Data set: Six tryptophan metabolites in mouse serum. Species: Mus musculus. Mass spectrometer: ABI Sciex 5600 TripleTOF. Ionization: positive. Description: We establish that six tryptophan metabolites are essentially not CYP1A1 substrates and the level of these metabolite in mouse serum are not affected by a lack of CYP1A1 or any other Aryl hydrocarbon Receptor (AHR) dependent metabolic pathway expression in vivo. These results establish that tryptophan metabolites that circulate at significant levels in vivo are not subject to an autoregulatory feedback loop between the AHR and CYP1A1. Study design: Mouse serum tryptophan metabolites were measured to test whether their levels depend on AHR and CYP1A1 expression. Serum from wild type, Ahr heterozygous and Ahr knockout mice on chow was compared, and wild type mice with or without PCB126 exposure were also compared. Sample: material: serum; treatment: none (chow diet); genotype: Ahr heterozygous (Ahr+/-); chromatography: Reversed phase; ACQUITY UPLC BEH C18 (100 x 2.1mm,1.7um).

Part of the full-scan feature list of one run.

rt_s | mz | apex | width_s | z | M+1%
920 | 899.6894 | 2.0e2 | 18 | - | -
922 | 687.4014 | 3.3e2 | 23 | - | -
925 | 379.3146 | 2.0e2 | 10 | - | -
927 | 341.1996 | 8.0e2 | 13 | - | -
930 | 383.3249 | 9.6e2 | 16 | - | -
930 | 697.4892 | 8.9e2 | 13 | - | -
930 | 439.3369 | 7.7e2 | 16 | - | -
930 | 341.3037 | 7.3e2 | 21 | - | -
930 | 436.8046 | 6.1e2 | 31 | - | -
930 | 243.8832 | 5.7e2 | 36 | - | -
930 | 427.3209 | 5.7e2 | 16 | - | -
930 | 612.6027 | 5.3e2 | 18 | - | -
930 | 575.5010 | 5.1e2 | 28 | - | -
930 | 872.9437 | 4.5e2 | 36 | - | -
930 | 720.9889 | 4.5e2 | 21 | - | -
930 | 195.1012 | 4.5e2 | 21 | - | -
930 | 824.5636 | 4.4e2 | 36 | - | -
930 | 603.5323 | 4.1e2 | 39 | - | -
930 | 699.4727 | 4.0e2 | 31 | - | -
930 | 812.5505 | 4.0e2 | 26 | - | -
930 | 812.1074 | 4.0e2 | 26 | - | -
930 | 434.3024 | 3.8e2 | 26 | - | -
930 | 217.1040 | 3.6e2 | 23 | - | -
930 | 108.0802 | 3.2e2 | 36 | - | -
930 | 100.9561 | 2.8e2 | 28 | - | -
932 | 868.5304 | 9.1e2 | 18 | - | -
932 | 98.9608 | 8.1e2 | 23 | - | -
932 | 143.9580 | 8.1e2 | 18 | - | -
932 | 820.8829 | 8.1e2 | 23 | - | -
932 | 319.1606 | 7.8e2 | 267 | - | -
932 | 688.5523 | 7.4e2 | 13 | - | -
932 | 686.8951 | 7.4e2 | 18 | - | -
932 | 863.5607 | 6.6e2 | 18 | - | -
932 | 363.1842 | 6.5e2 | 16 | - | -
932 | 794.5901 | 6.4e2 | 39 | - | -
932 | 779.5767 | 6.3e2 | 13 | - | -
932 | 691.5747 | 5.9e2 | 18 | - | -
932 | 126.9604 | 5.7e2 | 67 | - | -
932 | 625.9274 | 5.7e2 | 31 | - | -
932 | 84.9939 | 5.5e2 | 67 | - | -
932 | 400.8402 | 3.4e2 | 23 | - | -
932 | 365.1770 | 3.2e2 | 18 | - | -
932 | 99.9684 | 2.3e2 | 23 | - | -
935 | 692.4463 | 8.4e2 | 21 | - | -
935 | 413.7850 | 7.0e2 | 75 | - | -
935 | 646.4010 | 6.1e2 | 16 | - | -
935 | 864.5593 | 6.1e2 | 54 | 1 | 67
935 | 752.5527 | 6.1e2 | 18 | - | -
935 | 608.3869 | 5.5e2 | 18 | - | -
935 | 664.4141 | 4.4e2 | 23 | - | -
935 | 441.2071 | 4.1e2 | 39 | - | -
935 | 816.5656 | 4.0e2 | 36 | - | -
935 | 687.4947 | 3.9e2 | 26 | - | -
935 | 717.4543 | 3.1e2 | 18 | - | -
935 | 842.5902 | 2.2e2 | 21 | - | -
940 | 83.9964 | 8.9e2 | 85 | - | -
940 | 717.5584 | 5.5e2 | 10 | - | -
940 | 545.3478 | 2.4e2 | 10 | - | -
943 | 385.8335 | 7.7e2 | 80 | 2 | 40
943 | 434.7696 | 7.5e2 | 28 | - | -
943 | 426.3185 | 6.3e2 | 41 | 2 | 55
943 | 846.5454 | 5.7e2 | 10 | - | -
943 | 309.1305 | 5.4e2 | 65 | - | -
943 | 425.7852 | 5.3e2 | 70 | - | -
943 | 756.5769 | 5.2e2 | 26 | - | -
943 | 468.3866 | 5.2e2 | 10 | - | -
943 | 435.7720 | 4.1e2 | 31 | - | -
943 | 422.7698 | 3.0e2 | 13 | - | -
943 | 851.5945 | 2.9e2 | 28 | - | -
943 | 90.5062 | 2.0e2 | 10 | - | -
945 | 473.3425 | 7.6e2 | 10 | - | -
945 | 678.4337 | 6.4e2 | 23 | - | -
948 | 690.4671 | 5.2e2 | 13 | - | -
956 | 838.5564 | 6.3e2 | 28 | - | -
958 | 822.5629 | 8.4e2 | 16 | - | -
961 | 897.1097 | 9.7e2 | 18 | - | -
961 | 871.8852 | 8.6e2 | 28 | - | -
961 | 184.0714 | 8.1e2 | 10 | - | -
961 | 397.1812 | 7.4e2 | 18 | - | -
961 | 701.5591 | 7.3e2 | 26 | - | -
964 | 487.2966 | 6.6e2 | 31 | - | -
964 | 844.5260 | 6.5e2 | 26 | - | -
964 | 400.3376 | 5.8e2 | 225 | - | -
964 | 823.6464 | 5.1e2 | 18 | - | -
966 | 580.4318 | 3.1e2 | 13 | - | -
969 | 383.3276 | 8.1e2 | 13 | - | -
969 | 393.7554 | 3.9e2 | 36 | - | -
969 | 802.5377 | 2.8e2 | 26 | - | -
971 | 840.5358 | 4.7e2 | 18 | - | -
971 | 853.6400 | 4.5e2 | 26 | - | -
971 | 427.3242 | 4.4e2 | 34 | - | -
971 | 697.4574 | 4.2e2 | 18 | - | -
971 | 858.5910 | 3.5e2 | 16 | - | -
974 | 902.5313 | 5.1e2 | 13 | - | -
974 | 400.7717 | 3.8e2 | 26 | - | -
974 | 428.2967 | 3.8e2 | 54 | - | -
974 | 364.2558 | 2.7e2 | 23 | - | -
974 | 676.4490 | 2.4e2 | 10 | - | -
976 | 540.4131 | 4.1e2 | 18 | - | -
976 | 510.3542 | 4.0e2 | 16 | - | -
976 | 729.5741 | 4.0e2 | 18 | - | -
976 | 821.9495 | 2.4e2 | 18 | - | -
976 | 715.5714 | 2.4e2 | 16 | - | -
979 | 770.5913 | 8.3e2 | 23 | - | -
979 | 828.6359 | 5.8e2 | 44 | - | -
979 | 808.5808 | 4.3e2 | 18 | - | -
979 | 911.5215 | 4.1e2 | 18 | - | -
979 | 344.2867 | 3.7e2 | 28 | - | -
979 | 848.5634 | 3.5e2 | 18 | - | -
979 | 339.2885 | 2.9e2 | 16 | - | -
979 | 488.2990 | 2.8e2 | 18 | - | -
979 | 788.4993 | 2.7e2 | 18 | - | -
979 | 367.2112 | 2.1e2 | 18 | - | -
979 | 839.5627 | 2.0e2 | 18 | - | -
982 | 261.2210 | 8.9e2 | 8 | - | -
982 | 293.2836 | 7.6e2 | 23 | - | -
982 | 309.2775 | 6.4e2 | 21 | - | -
982 | 822.5501 | 4.4e2 | 39 | - | -
982 | 829.6101 | 3.8e2 | 52 | - | -
982 | 291.2681 | 3.8e2 | 16 | - | -
982 | 761.5835 | 3.1e2 | 23 | - | -
982 | 865.5574 | 2.4e2 | 26 | - | -
982 | 373.2434 | 2.2e2 | 10 | - | -
982 | 90.5064 | 2.0e2 | 65 | - | -
984 | 574.3775 | 7.8e2 | 18 | - | -
984 | 780.5825 | 5.5e2 | 13 | - | -
984 | 794.5975 | 4.4e2 | 23 | - | -
984 | 884.5161 | 3.8e2 | 39 | - | -
984 | 829.5487 | 3.1e2 | 23 | - | -
984 | 664.4554 | 3.0e2 | 16 | - | -
987 | 809.6436 | 5.8e2 | 21 | - | -
987 | 662.4377 | 5.1e2 | 36 | - | -
987 | 814.5224 | 3.9e2 | 13 | - | -
987 | 510.2841 | 3.5e2 | 28 | - | -
987 | 825.5732 | 3.4e2 | 26 | - | -
987 | 361.2749 | 3.2e2 | 21 | - | -
987 | 879.5402 | 3.0e2 | 57 | 1 | 77
987 | 719.5670 | 2.9e2 | 13 | - | -
987 | 623.3089 | 2.8e2 | 31 | - | -
987 | 365.2989 | 2.2e2 | 18 | - | -
989 | 435.7717 | 3.6e2 | 52 | - | -
989 | 510.2782 | 2.8e2 | 34 | - | -
989 | 838.5464 | 2.7e2 | 41 | - | -
989 | 457.3506 | 2.6e2 | 26 | - | -
989 | 115.9630 | 2.4e2 | 26 | - | -
989 | 659.5098 | 2.3e2 | 13 | - | -
989 | 182.9623 | 1.6e2 | 16 | - | -
992 | 664.4185 | 8.2e2 | 16 | - | -
992 | 850.5771 | 4.1e2 | 28 | - | -
992 | 869.5386 | 3.6e2 | 39 | - | -
992 | 635.4065 | 3.1e2 | 10 | - | -
992 | 401.3388 | 2.8e2 | 31 | - | -
992 | 886.5420 | 2.3e2 | 28 | - | -
995 | 649.4147 | 5.9e2 | 16 | - | -
995 | 706.4803 | 5.0e2 | 21 | - | -
995 | 878.5391 | 4.6e2 | 54 | - | -
995 | 708.5067 | 3.3e2 | 39 | - | -
995 | 802.5426 | 3.1e2 | 21 | - | -
995 | 434.3052 | 2.8e2 | 47 | - | -
997 | 351.2879 | 8.0e2 | 16 | - | -
997 | 478.3271 | 7.9e2 | 18 | - | -
997 | 560.3657 | 7.9e2 | 13 | - | -
997 | 386.3343 | 5.5e2 | 49 | - | -
997 | 704.4522 | 5.3e2 | 31 | - | -
997 | 368.3392 | 5.2e2 | 62 | - | -
997 | 363.1822 | 3.9e2 | 41 | - | -
997 | 814.5608 | 3.6e2 | 18 | - | -
997 | 352.2909 | 3.2e2 | 47 | - | -
997 | 729.5875 | 2.8e2 | 23 | - | -
997 | 842.1099 | 2.8e2 | 34 | - | -
997 | 85.9402 | 2.2e2 | 65 | - | -
997 | 562.3854 | 2.2e2 | 36 | - | -
997 | 689.4507 | 2.2e2 | 21 | - | -
997 | 266.1722 | 2.1e2 | 54 | - | -
1000 | 372.3088 | 8.0e2 | 16 | - | -
1000 | 608.3893 | 6.6e2 | 18 | - | -
1000 | 766.6530 | 6.5e2 | 21 | - | -
1000 | 583.3238 | 4.9e2 | 34 | - | -
1000 | 663.4504 | 4.8e2 | 47 | - | -
1000 | 687.4025 | 4.1e2 | 28 | - | -
1000 | 718.5633 | 3.9e2 | 65 | - | -
1000 | 281.2461 | 3.7e2 | 13 | - | -
1000 | 871.5479 | 3.4e2 | 62 | - | -
1000 | 757.5779 | 3.0e2 | 31 | - | -
1000 | 679.4691 | 2.8e2 | 26 | - | -
1000 | 774.6497 | 2.7e2 | 23 | - | -
1000 | 426.7881 | 2.5e2 | 41 | - | -
1000 | 795.6847 | 2.5e2 | 23 | - | -
1000 | 601.3322 | 2.3e2 | 26 | - | -
1000 | 392.2903 | 2.0e2 | 26 | - | -
1002 | 830.5520 | 6.8e2 | 31 | - | -
1002 | 824.5637 | 5.1e2 | 21 | - | -
1002 | 865.6455 | 4.5e2 | 31 | - | -
1002 | 829.1087 | 3.3e2 | 41 | - | -
1002 | 746.5640 | 3.0e2 | 31 | - | -
1002 | 779.5656 | 2.9e2 | 16 | - | -
1002 | 439.3418 | 2.2e2 | 23 | - | -
1005 | 755.5377 | 5.7e2 | 36 | - | -
1005 | 811.0953 | 2.8e2 | 21 | - | -
1005 | 78.9985 | 2.1e2 | 67 | - | -
